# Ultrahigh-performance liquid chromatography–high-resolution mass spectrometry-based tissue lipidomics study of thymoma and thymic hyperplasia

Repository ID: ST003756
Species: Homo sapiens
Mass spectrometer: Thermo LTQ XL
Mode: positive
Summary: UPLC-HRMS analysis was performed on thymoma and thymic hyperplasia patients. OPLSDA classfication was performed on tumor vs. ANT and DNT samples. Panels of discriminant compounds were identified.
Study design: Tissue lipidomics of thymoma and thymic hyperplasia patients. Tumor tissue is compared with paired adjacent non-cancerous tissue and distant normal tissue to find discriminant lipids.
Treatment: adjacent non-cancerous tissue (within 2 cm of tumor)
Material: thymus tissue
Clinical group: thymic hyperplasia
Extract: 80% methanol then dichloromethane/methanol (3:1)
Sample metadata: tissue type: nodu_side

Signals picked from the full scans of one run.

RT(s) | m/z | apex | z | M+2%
618 | 610.514 | 1.5e4 | - | -
618 | 781.604 | 1.4e4 | - | -
618 | 244.191 | 9.3e3 | - | -
619 | 790.580 | 1.1e4 | - | -
621 | 998.832 | 1.2e4 | 1 | -
621 | 429.417 | 1.2e4 | - | -
622 | 810.629 | 9.0e3 | - | -
623 | 798.637 | 3.6e4 | - | -
623 | 610.569 | 1.4e4 | - | -
623 | 575.499 | 1.1e4 | 1 | -
623 | 610.493 | 9.5e3 | - | -
624 | 138.055 | 5.5e4 | - | -
624 | 613.549 | 2.0e4 | - | -
624 | 773.642 | 1.3e4 | - | -
625 | 198.306 | 2.4e4 | - | -
625 | 429.430 | 1.1e4 | - | -
625 | 200.174 | 1.1e4 | - | -
625 | 796.642 | 9.9e3 | - | -
625 | 436.341 | 8.9e3 | - | -
626 | 610.517 | 1.4e4 | - | -
626 | 338.334 | 1.1e4 | - | -
626 | 760.615 | 1.2e4 | - | -
627 | 386.353 | 4.1e4 | - | -
627 | 804.588 | 2.1e4 | 1 | -
627 | 708.511 | 1.3e4 | 1 | -
628 | 356.315 | 1.1e4 | - | -
629 | 704.560 | 3.6e4 | 1 | -
629 | 774.562 | 2.2e4 | 1 | -
629 | 125.986 | 1.8e4 | - | -
629 | 746.568 | 1.3e4 | - | -
629 | 111.091 | 9.9e3 | - | -
629 | 601.511 | 9.6e3 | - | -
629 | 760.621 | 9.1e3 | - | -
630 | 874.666 | 2.0e4 | 1 | 28
630 | 734.602 | 1.3e4 | 1 | -
631 | 384.358 | 1.6e4 | - | -
631 | 636.584 | 1.4e4 | 1 | -
631 | 636.536 | 1.2e4 | - | -
632 | 812.542 | 3.2e4 | - | -
632 | 103.122 | 1.4e4 | - | -
634 | 788.666 | 1.3e4 | - | -
634 | 772.640 | 1.3e4 | - | -
634 | 639.563 | 1.2e4 | - | -
634 | 825.653 | 9.2e3 | - | -
635 | 113.107 | 1.7e4 | - | -
636 | 198.307 | 2.4e4 | - | -
636 | 732.590 | 1.7e4 | 1 | -
637 | 824.651 | 1.9e4 | - | -
638 | 566.550 | 9.0e4 | 1 | -
638 | 755.580 | 5.0e4 | 1 | -
638 | 780.590 | 3.6e4 | - | -
638 | 762.551 | 2.3e4 | - | -
638 | 788.571 | 2.8e4 | 1 | -
639 | 752.531 | 1.9e4 | 1 | -
639 | 762.706 | 1.1e4 | - | -
639 | 762.473 | 1.0e4 | - | -
640 | 788.584 | 8.0e4 | - | -
640 | 728.531 | 2.2e4 | 1 | -
640 | 762.514 | 1.5e4 | - | -
640 | 800.553 | 1.3e4 | 1 | -
640 | 762.495 | 1.1e4 | - | -
641 | 781.593 | 2.6e4 | - | -
641 | 763.661 | 1.2e4 | - | -
641 | 760.623 | 1.2e4 | - | -
642 | 788.643 | 1.0e5 | - | -
642 | 784.583 | 4.1e4 | - | -
642 | 198.310 | 2.9e4 | - | -
642 | 190.653 | 1.7e4 | - | -
642 | 812.596 | 1.4e4 | - | -
642 | 429.464 | 1.4e4 | - | -
642 | 759.664 | 1.3e4 | - | -
642 | 792.580 | 1.2e4 | - | -
643 | 826.629 | 1.4e4 | 1 | -
644 | 762.641 | 4.7e4 | - | -
644 | 789.660 | 2.9e4 | - | -
644 | 762.657 | 2.7e4 | - | -
644 | 762.526 | 2.0e4 | 1 | -
644 | 762.686 | 1.7e4 | - | -
644 | 758.607 | 1.2e4 | - | -
644 | 729.543 | 1.2e4 | - | -
644 | 762.486 | 1.1e4 | - | -
644 | 966.286 | 1.0e4 | - | -
645 | 762.580 | 7.2e4 | 1 | -
645 | 766.573 | 3.4e4 | - | -
645 | 338.329 | 1.2e4 | - | -
645 | 762.463 | 9.2e3 | - | -
645 | 762.453 | 9.1e3 | - | -
646 | 198.307 | 3.1e4 | - | -
646 | 762.517 | 1.2e4 | 1 | -
647 | 866.652 | 3.1e4 | 1 | -
647 | 788.758 | 1.8e4 | - | -
647 | 794.584 | 1.0e4 | - | -
647 | 734.548 | 9.2e3 | - | -
648 | 763.639 | 2.8e4 | - | -
648 | 200.177 | 2.2e4 | - | -
648 | 767.577 | 1.5e4 | - | -
648 | 788.496 | 1.5e4 | - | -
648 | 762.485 | 9.7e3 | - | -
648 | 762.557 | 2.3e4 | - | -
648 | 728.592 | 1.7e4 | - | -
648 | 788.792 | 1.5e4 | - | -
648 | 760.611 | 1.3e4 | - | -
648 | 788.887 | 1.0e4 | - | -
648 | 814.597 | 1.0e4 | - | -
649 | 198.309 | 3.3e4 | - | -
649 | 842.588 | 2.0e4 | 1 | -
649 | 822.598 | 2.0e4 | - | -
650 | 788.546 | 5.4e4 | 1 | -
650 | 789.690 | 2.5e4 | - | -
650 | 799.591 | 1.7e4 | - | -
650 | 1171.954 | 1.5e4 | - | -
650 | 788.446 | 1.5e4 | - | -
650 | 800.706 | 1.3e4 | - | -
651 | 200.178 | 2.3e4 | - | -
651 | 830.603 | 1.1e4 | 1 | -
652 | 788.676 | 5.7e4 | 1 | -
652 | 789.537 | 1.9e4 | 1 | -
652 | 429.450 | 1.2e4 | - | -
652 | 788.381 | 1.0e4 | 2 | -
652 | 818.564 | 1.0e4 | - | -
652 | 788.350 | 1.0e4 | - | -
652 | 789.468 | 1.0e4 | - | -
652 | 789.512 | 9.7e3 | - | -
653 | 788.495 | 2.4e4 | - | -
653 | 788.438 | 1.6e4 | 3 | -
653 | 413.785 | 1.1e4 | - | -
654 | 823.602 | 1.5e4 | - | -
654 | 764.628 | 1.1e4 | - | -
655 | 592.565 | 5.1e4 | 1 | -
655 | 197.157 | 3.1e4 | - | -
655 | 826.569 | 2.7e4 | 1 | -
655 | 197.407 | 1.5e4 | - | -
655 | 1172.958 | 1.4e4 | - | -
655 | 788.394 | 1.3e4 | 3 | -
655 | 788.834 | 1.2e4 | - | -
655 | 789.734 | 1.2e4 | - | -
655 | 804.573 | 1.1e4 | - | -
655 | 788.360 | 1.1e4 | - | -
655 | 788.848 | 1.1e4 | - | -
655 | 788.368 | 1.0e4 | - | -
655 | 788.885 | 9.9e3 | - | -
656 | 198.307 | 3.1e4 | - | -
656 | 789.669 | 2.5e4 | - | -
656 | 789.714 | 1.4e4 | - | -
656 | 872.565 | 1.3e4 | - | -
656 | 789.419 | 1.3e4 | 3 | -
657 | 788.547 | 5.1e4 | - | -
657 | 788.712 | 2.5e4 | 1 | -
657 | 788.463 | 1.8e4 | 2 | -
657 | 655.542 | 1.4e4 | 1 | -
657 | 789.772 | 9.0e3 | - | -
657 | 788.562 | 6.0e4 | 1 | -
657 | 788.512 | 2.8e4 | 1 | -
657 | 791.643 | 2.0e4 | - | -
657 | 200.179 | 1.8e4 | - | -
657 | 788.503 | 1.7e4 | 1 | -
657 | 774.627 | 9.0e3 | - | -
658 | 788.660 | 8.2e4 | 1 | -
658 | 788.732 | 2.0e4 | 1 | -
659 | 811.700 | 1.3e4 | - | -
660 | 790.582 | 1.8e4 | - | -
661 | 788.695 | 3.4e4 | 1 | -
661 | 734.604 | 2.8e4 | 1 | -
661 | 200.181 | 1.7e4 | - | -
661 | 789.700 | 1.7e4 | - | -
661 | 788.396 | 1.0e4 | - | -
661 | 789.761 | 9.6e3 | - | -
662 | 762.641 | 1.7e4 | - | -
662 | 429.464 | 1.2e4 | - | -
663 | 798.635 | 7.1e4 | - | -
663 | 384.337 | 2.4e4 | - | -
663 | 789.675 | 2.0e4 | - | -
663 | 811.635 | 1.4e4 | - | -
663 | 790.589 | 1.4e4 | - | -
663 | 752.531 | 1.2e4 | - | -
663 | 811.713 | 1.1e4 | - | -
663 | 814.597 | 1.1e4 | - | -
663 | 790.665 | 1.1e4 | - | -
663 | 704.561 | 1.0e4 | - | -
663 | 786.584 | 8.9e3 | - | -
664 | 970.716 | 1.7e4 | 1 | -
664 | 618.581 | 1.6e4 | - | -
664 | 791.580 | 1.6e4 | - | -
664 | 788.806 | 1.2e4 | - | -
664 | 384.337 | 1.2e4 | - | -
665 | 657.485 | 2.2e4 | 1 | -
666 | 799.638 | 3.3e4 | - | -
666 | 641.510 | 2.0e4 | - | -
667 | 662.571 | 2.9e4 | - | -
667 | 664.587 | 2.3e4 | 1 | -
668 | 788.698 | 1.7e4 | - | -
668 | 824.662 | 1.6e4 | - | -
668 | 814.595 | 9.6e3 | - | -
668 | 788.505 | 1.2e4 | - | -
668 | 796.604 | 1.1e4 | - | -
669 | 890.662 | 2.3e4 | - | -
669 | 645.600 | 1.5e4 | - | -
670 | 780.579 | 3.4e4 | - | -
670 | 384.357 | 1.9e4 | - | -
670 | 814.658 | 1.3e4 | - | -
